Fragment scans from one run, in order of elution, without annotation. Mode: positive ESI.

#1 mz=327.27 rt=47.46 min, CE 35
msms <- data.frame(mz = c(129.16, 143.14, 169.21, 213.18, 227.11, 249.18, 281.25, 309.17),
  height = c(6, 4, 3, 5, 7, 8, 3, 100))

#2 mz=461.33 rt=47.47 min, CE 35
msms <- data.frame(mz = c(191.02, 193.12, 207.08, 209.13, 210.93, 224.98, 425.15, 443.31),
  height = c(10, 100, 65, 17, 5, 9, 3, 7))

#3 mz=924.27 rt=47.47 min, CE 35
msms <- data.frame(mz = c(341.26, 355.08, 370.63, 422.27, 429.04, 445.10, 448.41, 603.20, 611.73, 613.07, 695.72, 709.46, 834.95, 864.96, 873.46, 877.31, 904.94, 906.17),
  height = c(44, 24, 18, 22, 100, 45, 34, 21, 31, 27, 18, 24, 20, 21, 41, 38, 45, 43))

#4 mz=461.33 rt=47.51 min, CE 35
msms <- data.frame(mz = c(177.02, 190.99, 193.03, 207.12, 209.01, 210.94, 225.00, 443.25),
  height = c(5, 20, 100, 82, 20, 5, 9, 4))

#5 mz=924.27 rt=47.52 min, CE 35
msms <- data.frame(mz = c(265.15, 325.44, 341.14, 354.94, 429.02, 463.32, 581.71, 624.50, 689.68, 735.52, 776.33, 782.84, 837.49, 869.89, 872.59, 888.64, 905.78, 906.46),
  height = c(11, 18, 19, 46, 100, 23, 26, 13, 21, 14, 22, 14, 23, 20, 24, 41, 82, 13))

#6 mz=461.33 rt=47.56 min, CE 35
msms <- data.frame(mz = c(191.05, 193.05, 207.10, 209.17, 211.02, 224.93, 443.32),
  height = c(20, 100, 84, 20, 4, 9, 3))

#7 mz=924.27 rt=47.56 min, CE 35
msms <- data.frame(mz = c(281.15, 355.19, 429.00, 444.96, 502.84, 537.48, 741.38, 764.14, 789.67, 810.30, 838.61, 839.48, 844.89, 877.98, 880.49, 888.04, 888.71, 905.77),
  height = c(42, 50, 100, 17, 16, 17, 16, 19, 22, 17, 25, 16, 25, 16, 15, 24, 30, 24))

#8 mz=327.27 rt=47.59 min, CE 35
msms <- data.frame(mz = c(129.15, 143.15, 155.15, 213.07, 227.15, 249.41, 291.26, 309.20),
  height = c(4, 3, 4, 6, 5, 8, 4, 100))

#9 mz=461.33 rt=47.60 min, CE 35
msms <- data.frame(mz = c(191.11, 193.06, 207.06, 209.03, 211.16, 224.95),
  height = c(16, 100, 78, 17, 3, 12))

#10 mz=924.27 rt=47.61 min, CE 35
msms <- data.frame(mz = c(325.02, 355.07, 381.51, 429.04, 444.78, 489.31, 518.53, 579.34, 581.38, 595.67, 714.38, 741.16, 795.42, 807.48, 836.41, 839.17, 888.46, 905.59),
  height = c(37, 30, 24, 84, 24, 23, 22, 33, 20, 30, 22, 29, 21, 38, 29, 22, 64, 100))

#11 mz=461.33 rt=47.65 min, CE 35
msms <- data.frame(mz = c(191.11, 193.07, 207.11, 209.09, 211.13, 224.90),
  height = c(21, 100, 75, 16, 3, 14))

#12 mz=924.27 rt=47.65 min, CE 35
msms <- data.frame(mz = c(267.08, 281.33, 324.98, 355.22, 429.14, 445.04, 468.16, 513.73, 590.25, 632.37, 734.06, 747.21, 764.71, 833.59, 874.55, 888.12, 905.74, 906.76),
  height = c(11, 9, 18, 30, 61, 15, 12, 10, 8, 10, 9, 11, 14, 9, 14, 100, 47, 30))

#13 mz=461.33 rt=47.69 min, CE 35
msms <- data.frame(mz = c(177.15, 191.08, 193.04, 207.12, 209.04, 225.07, 443.37),
  height = c(4, 15, 100, 83, 16, 8, 3))

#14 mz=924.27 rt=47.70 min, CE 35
msms <- data.frame(mz = c(285.20, 355.07, 429.18, 444.92, 492.40, 571.45, 594.71, 599.33, 711.07, 719.11, 737.45, 751.60, 791.39, 800.72, 888.18, 889.00, 905.61, 906.38),
  height = c(9, 36, 100, 18, 13, 25, 21, 9, 13, 20, 10, 13, 13, 13, 22, 32, 69, 18))

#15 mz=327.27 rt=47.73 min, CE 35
msms <- data.frame(mz = c(129.13, 213.22, 227.15, 249.23, 309.18),
  height = c(4, 7, 6, 9, 100))

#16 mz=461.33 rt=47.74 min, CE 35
msms <- data.frame(mz = c(191.13, 192.99, 207.13, 209.08, 211.04, 224.91, 443.43),
  height = c(16, 100, 74, 13, 4, 11, 4))

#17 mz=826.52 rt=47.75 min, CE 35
msms <- data.frame(mz = c(308.01, 313.38, 373.36, 467.47, 551.36, 592.79, 610.39, 611.43, 619.44, 628.77, 741.35, 745.12, 758.93, 772.82, 773.46, 776.27, 779.83, 790.40),
  height = c(10, 26, 47, 100, 8, 7, 8, 40, 9, 35, 32, 6, 7, 15, 10, 16, 8, 12))

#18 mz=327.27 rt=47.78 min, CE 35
msms <- data.frame(mz = c(129.08, 213.03, 227.13, 249.20, 291.27, 309.16),
  height = c(5, 7, 5, 8, 4, 100))

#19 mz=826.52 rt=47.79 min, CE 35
msms <- data.frame(mz = c(313.33, 373.33, 467.26, 548.72, 573.56, 579.57, 611.22, 628.51, 629.12, 635.29, 647.21, 677.64, 741.42, 758.96, 765.92, 773.22, 791.00, 808.49),
  height = c(39, 8, 100, 6, 6, 8, 24, 27, 7, 6, 6, 12, 6, 7, 11, 6, 32, 32))

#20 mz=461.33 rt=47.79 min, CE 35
msms <- data.frame(mz = c(191.12, 193.05, 207.03, 209.07, 211.04, 225.03, 443.52),
  height = c(23, 100, 83, 18, 5, 11, 4))

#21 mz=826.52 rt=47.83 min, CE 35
msms <- data.frame(mz = c(313.26, 315.24, 373.27, 467.38, 484.53, 553.34, 611.35, 622.80, 628.60, 629.30, 657.64, 699.29, 729.36, 773.38, 790.73, 808.34, 810.76, 826.70),
  height = c(30, 6, 8, 100, 8, 5, 33, 21, 21, 11, 12, 5, 7, 10, 47, 6, 6, 7))

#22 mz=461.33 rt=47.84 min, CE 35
msms <- data.frame(mz = c(191.02, 193.14, 207.05, 209.10, 210.96, 225.02, 443.49),
  height = c(20, 100, 80, 16, 4, 10, 4))

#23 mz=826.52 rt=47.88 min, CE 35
msms <- data.frame(mz = c(299.49, 313.42, 373.29, 467.36, 478.33, 531.21, 577.31, 596.51, 597.32, 611.38, 628.94, 638.81, 645.82, 695.61, 780.61, 790.80, 793.63, 806.98),
  height = c(4, 16, 8, 100, 9, 5, 7, 10, 5, 24, 57, 6, 6, 5, 5, 7, 5, 14))

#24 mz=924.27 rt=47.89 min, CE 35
msms <- data.frame(mz = c(281.11, 298.22, 341.00, 355.14, 414.32, 428.99, 475.29, 507.19, 584.88, 639.93, 690.89, 793.33, 812.92, 819.54, 880.91, 887.45, 888.56, 905.90),
  height = c(50, 12, 17, 46, 12, 100, 20, 23, 24, 10, 17, 23, 9, 10, 18, 30, 37, 16))

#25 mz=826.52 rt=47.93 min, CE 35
msms <- data.frame(mz = c(313.31, 373.36, 389.53, 419.60, 467.38, 546.38, 556.54, 569.31, 611.39, 628.73, 629.49, 745.45, 773.51, 785.07, 789.91, 790.96, 807.58, 808.41),
  height = c(37, 10, 17, 28, 100, 32, 12, 14, 33, 58, 17, 16, 31, 10, 30, 39, 33, 28))

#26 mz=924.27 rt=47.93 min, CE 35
msms <- data.frame(mz = c(299.05, 325.08, 341.06, 355.06, 370.91, 427.41, 429.14, 495.54, 518.88, 631.66, 632.59, 682.40, 736.17, 879.01, 879.67, 888.56, 892.73, 905.61),
  height = c(7, 23, 17, 35, 36, 11, 100, 9, 10, 18, 9, 15, 7, 10, 11, 24, 7, 35))

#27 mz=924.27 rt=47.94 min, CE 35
msms <- data.frame(mz = c(281.01, 284.99, 341.18, 355.21, 423.09, 429.06, 430.04, 445.94, 485.50, 599.33, 621.36, 650.77, 748.68, 767.57, 793.91, 794.90, 856.68, 889.19),
  height = c(29, 27, 59, 100, 27, 55, 57, 39, 28, 33, 31, 47, 27, 69, 41, 67, 61, 67))

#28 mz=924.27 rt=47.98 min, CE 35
msms <- data.frame(mz = c(281.18, 325.24, 355.09, 371.01, 429.02, 539.13, 597.54, 617.96, 626.81, 662.55, 793.31, 822.67, 848.07, 862.72, 885.29, 888.58, 905.74, 906.75),
  height = c(66, 36, 14, 16, 100, 19, 18, 26, 17, 15, 21, 18, 16, 20, 19, 66, 38, 63))

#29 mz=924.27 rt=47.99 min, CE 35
msms <- data.frame(mz = c(281.21, 325.35, 355.16, 356.02, 428.92, 429.88, 518.37, 538.18, 547.63, 597.01, 635.20, 645.38, 797.72, 814.37, 840.24, 888.66, 889.38, 907.03),
  height = c(9, 38, 48, 21, 53, 49, 10, 12, 11, 12, 10, 9, 15, 12, 11, 100, 29, 18))

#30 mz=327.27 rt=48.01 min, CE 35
msms <- data.frame(mz = c(129.05, 143.15, 213.27, 227.24, 248.67, 249.31, 291.23, 309.21, 310.25, 327.10),
  height = c(5, 4, 7, 6, 3, 7, 4, 100, 22, 4))

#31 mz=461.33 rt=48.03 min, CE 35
msms <- data.frame(mz = c(177.01, 191.03, 193.05, 207.17, 209.09, 211.01, 225.03, 233.82, 443.40),
  height = c(3, 16, 100, 72, 18, 6, 10, 4, 4))

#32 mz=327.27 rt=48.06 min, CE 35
msms <- data.frame(mz = c(129.04, 141.17, 142.93, 155.14, 169.16, 199.09, 213.13, 227.08, 249.17, 291.25, 309.19, 310.20, 327.04),
  height = c(5, 3, 3, 4, 3, 3, 6, 6, 11, 5, 100, 18, 3))

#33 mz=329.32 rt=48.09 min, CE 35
msms <- data.frame(mz = c(280.20, 297.32, 298.14, 311.17),
  height = c(20, 14, 100, 38))

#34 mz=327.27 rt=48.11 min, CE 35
msms <- data.frame(mz = c(111.13, 129.12, 143.03, 213.25, 227.17, 249.12, 281.13, 291.23, 308.68, 309.30, 310.24),
  height = c(3, 5, 4, 7, 6, 10, 3, 3, 12, 100, 23))

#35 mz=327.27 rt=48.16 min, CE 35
msms <- data.frame(mz = c(129.17, 143.13, 155.12, 212.92, 227.16, 249.30, 309.15, 310.28),
  height = c(5, 4, 4, 7, 7, 10, 100, 24))

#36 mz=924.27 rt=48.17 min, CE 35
msms <- data.frame(mz = c(267.04, 319.38, 325.10, 341.19, 428.89, 444.40, 445.10, 517.72, 642.29, 650.75, 681.00, 725.40, 802.39, 839.21, 880.86, 887.51, 888.44, 905.63),
  height = c(21, 31, 100, 74, 80, 34, 54, 28, 41, 44, 62, 33, 24, 75, 28, 33, 96, 60))

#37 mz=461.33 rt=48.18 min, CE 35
msms <- data.frame(mz = c(191.06, 193.04, 207.10, 209.08, 211.04, 224.95, 443.34),
  height = c(17, 100, 75, 17, 3, 13, 8))

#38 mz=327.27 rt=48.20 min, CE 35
msms <- data.frame(mz = c(129.07, 143.10, 199.15, 213.08, 227.11, 249.12, 281.30, 291.24, 309.19, 310.24),
  height = c(5, 3, 4, 9, 5, 12, 4, 4, 100, 19))

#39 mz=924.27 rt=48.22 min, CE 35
msms <- data.frame(mz = c(280.99, 297.01, 341.08, 355.17, 358.51, 370.83, 415.24, 429.07, 622.42, 623.59, 636.41, 747.09, 776.89, 838.47, 839.68, 887.53, 888.75, 905.21),
  height = c(14, 9, 37, 44, 9, 14, 17, 100, 8, 8, 9, 8, 18, 15, 26, 22, 50, 20))

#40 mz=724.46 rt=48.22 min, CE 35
msms <- data.frame(mz = c(369.23, 442.61, 467.56, 478.29, 485.26, 513.14, 549.94, 556.58, 611.71, 636.53, 647.58, 657.06, 689.67, 693.03, 701.38, 705.69, 706.48, 707.16),
  height = c(23, 17, 19, 18, 17, 31, 16, 23, 31, 35, 21, 20, 16, 65, 21, 86, 100, 34))

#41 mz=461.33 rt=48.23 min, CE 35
msms <- data.frame(mz = c(177.19, 191.12, 193.17, 207.16, 209.13, 210.99, 224.92, 443.23),
  height = c(4, 20, 100, 91, 18, 6, 11, 5))

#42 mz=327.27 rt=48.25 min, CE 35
msms <- data.frame(mz = c(129.17, 143.13, 213.11, 227.17, 249.12, 281.13, 291.22, 309.13, 310.18),
  height = c(4, 3, 5, 6, 10, 4, 5, 100, 22))

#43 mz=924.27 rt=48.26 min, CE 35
msms <- data.frame(mz = c(325.02, 341.10, 355.08, 371.18, 428.93, 445.00, 628.26, 640.71, 653.49, 664.85, 833.50, 839.38, 864.73, 877.48, 887.94, 888.90, 905.32, 906.10),
  height = c(41, 53, 76, 15, 100, 30, 17, 14, 17, 14, 17, 14, 17, 14, 29, 40, 31, 14))

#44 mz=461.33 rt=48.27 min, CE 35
msms <- data.frame(mz = c(191.11, 193.04, 195.13, 207.06, 209.15, 210.83, 225.02, 443.50),
  height = c(15, 100, 4, 81, 17, 4, 11, 5))

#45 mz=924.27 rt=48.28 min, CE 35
msms <- data.frame(mz = c(281.07, 308.22, 341.17, 342.24, 345.98, 355.18, 356.11, 428.99, 429.95, 503.04, 661.47, 697.84, 711.19, 785.80, 871.45, 888.60, 889.43, 907.71),
  height = c(28, 45, 79, 18, 24, 100, 18, 94, 35, 20, 24, 19, 35, 21, 41, 35, 61, 34))

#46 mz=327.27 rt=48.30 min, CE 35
msms <- data.frame(mz = c(129.05, 142.96, 155.14, 213.23, 227.21, 249.22, 281.21, 291.18, 309.15, 310.23),
  height = c(4, 4, 4, 5, 5, 8, 3, 4, 100, 19))

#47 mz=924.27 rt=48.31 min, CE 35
msms <- data.frame(mz = c(340.93, 354.85, 370.46, 371.21, 428.95, 444.75, 556.31, 580.65, 594.24, 650.68, 781.65, 820.52, 873.22, 887.54, 888.38, 905.19, 905.86, 906.60),
  height = c(53, 43, 40, 43, 100, 15, 15, 21, 14, 18, 15, 16, 13, 43, 60, 21, 42, 24))

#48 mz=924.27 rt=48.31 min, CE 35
msms <- data.frame(mz = c(281.91, 341.06, 354.97, 370.97, 428.92, 429.92, 576.33, 615.49, 639.75, 825.71, 839.32, 845.23, 851.32, 863.48, 878.42, 888.21, 889.43, 906.85),
  height = c(27, 43, 61, 29, 100, 73, 39, 49, 30, 32, 29, 23, 28, 25, 20, 43, 99, 36))

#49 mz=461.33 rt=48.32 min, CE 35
msms <- data.frame(mz = c(191.11, 193.08, 207.11, 209.07, 224.95, 443.08),
  height = c(15, 100, 70, 17, 8, 4))

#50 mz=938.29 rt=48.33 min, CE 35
msms <- data.frame(mz = c(267.13, 281.16, 324.96, 341.05, 355.16, 357.90, 370.94, 409.41, 429.00, 444.48, 445.12, 535.27, 685.43, 833.73, 876.65, 888.41, 893.70, 920.15),
  height = c(16, 21, 50, 67, 100, 9, 50, 9, 77, 11, 16, 9, 8, 7, 10, 20, 9, 12))

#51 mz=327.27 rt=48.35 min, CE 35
msms <- data.frame(mz = c(129.08, 143.11, 213.12, 227.11, 249.21, 281.22, 291.28, 309.16, 310.16),
  height = c(6, 3, 9, 4, 9, 3, 5, 100, 23))

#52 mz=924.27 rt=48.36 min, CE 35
msms <- data.frame(mz = c(281.10, 324.98, 341.25, 374.10, 428.94, 444.59, 502.77, 622.90, 629.31, 668.06, 671.45, 677.53, 687.74, 719.32, 741.54, 863.87, 887.92, 905.65),
  height = c(19, 18, 34, 21, 100, 38, 26, 24, 19, 25, 27, 21, 37, 41, 16, 25, 56, 64))

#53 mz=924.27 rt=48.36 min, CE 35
msms <- data.frame(mz = c(341.04, 355.27, 415.21, 429.09, 430.16, 520.08, 540.57, 547.52, 577.55, 613.50, 624.59, 739.16, 797.60, 813.66, 888.33, 889.69, 906.55, 907.56),
  height = c(18, 45, 17, 100, 35, 16, 16, 15, 18, 18, 16, 26, 25, 23, 94, 39, 15, 25))

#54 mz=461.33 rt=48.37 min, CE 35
msms <- data.frame(mz = c(177.13, 191.01, 193.04, 207.06, 209.05, 210.93, 225.04, 443.29),
  height = c(4, 17, 100, 92, 23, 4, 9, 4))

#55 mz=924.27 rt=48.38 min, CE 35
msms <- data.frame(mz = c(281.13, 283.26, 340.88, 355.06, 372.12, 376.42, 428.82, 430.94, 511.30, 599.46, 694.57, 700.00, 732.06, 771.65, 888.81, 889.55, 890.85, 908.00),
  height = c(22, 27, 24, 67, 100, 26, 68, 82, 26, 73, 17, 17, 23, 23, 43, 40, 32, 91))

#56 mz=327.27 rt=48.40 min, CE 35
msms <- data.frame(mz = c(111.19, 129.14, 143.04, 155.17, 169.03, 213.14, 227.19, 249.11, 281.32, 291.22, 309.15, 310.22, 327.09),
  height = c(3, 6, 5, 3, 3, 7, 6, 9, 4, 4, 100, 21, 3))

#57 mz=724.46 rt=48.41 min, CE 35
msms <- data.frame(mz = c(305.56, 351.15, 429.17, 464.02, 611.06, 612.06, 612.75, 623.20, 652.47, 660.68, 675.30, 678.11, 688.42, 689.18, 699.61, 705.35, 706.43, 707.28),
  height = c(19, 19, 20, 22, 69, 76, 18, 44, 20, 18, 25, 36, 24, 17, 23, 86, 100, 25))

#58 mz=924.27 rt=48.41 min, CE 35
msms <- data.frame(mz = c(284.54, 325.03, 341.18, 355.06, 370.17, 370.98, 429.00, 444.60, 503.38, 637.22, 825.73, 839.61, 878.09, 888.78, 891.22, 898.12, 905.58, 906.36),
  height = c(66, 29, 42, 91, 27, 68, 100, 49, 42, 36, 32, 31, 55, 44, 35, 31, 91, 92))

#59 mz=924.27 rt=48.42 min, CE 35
msms <- data.frame(mz = c(341.25, 370.99, 371.92, 399.83, 429.13, 430.14, 504.10, 507.66, 558.86, 588.86, 672.75, 674.80, 704.81, 759.56, 853.44, 887.15, 889.05, 906.64),
  height = c(85, 100, 40, 46, 59, 76, 42, 31, 38, 49, 34, 41, 59, 42, 36, 42, 97, 98))

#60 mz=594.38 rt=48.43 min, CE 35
msms <- data.frame(mz = c(184.16, 309.40, 575.52, 576.60),
  height = c(100, 5, 6, 7))

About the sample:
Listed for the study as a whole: Physcomitrium patens, blank sample
Instrument: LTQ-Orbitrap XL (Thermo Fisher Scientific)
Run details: organism: Physcomitrium patens; tissue: gametophore; strain: Gransden; treatment: control
Project: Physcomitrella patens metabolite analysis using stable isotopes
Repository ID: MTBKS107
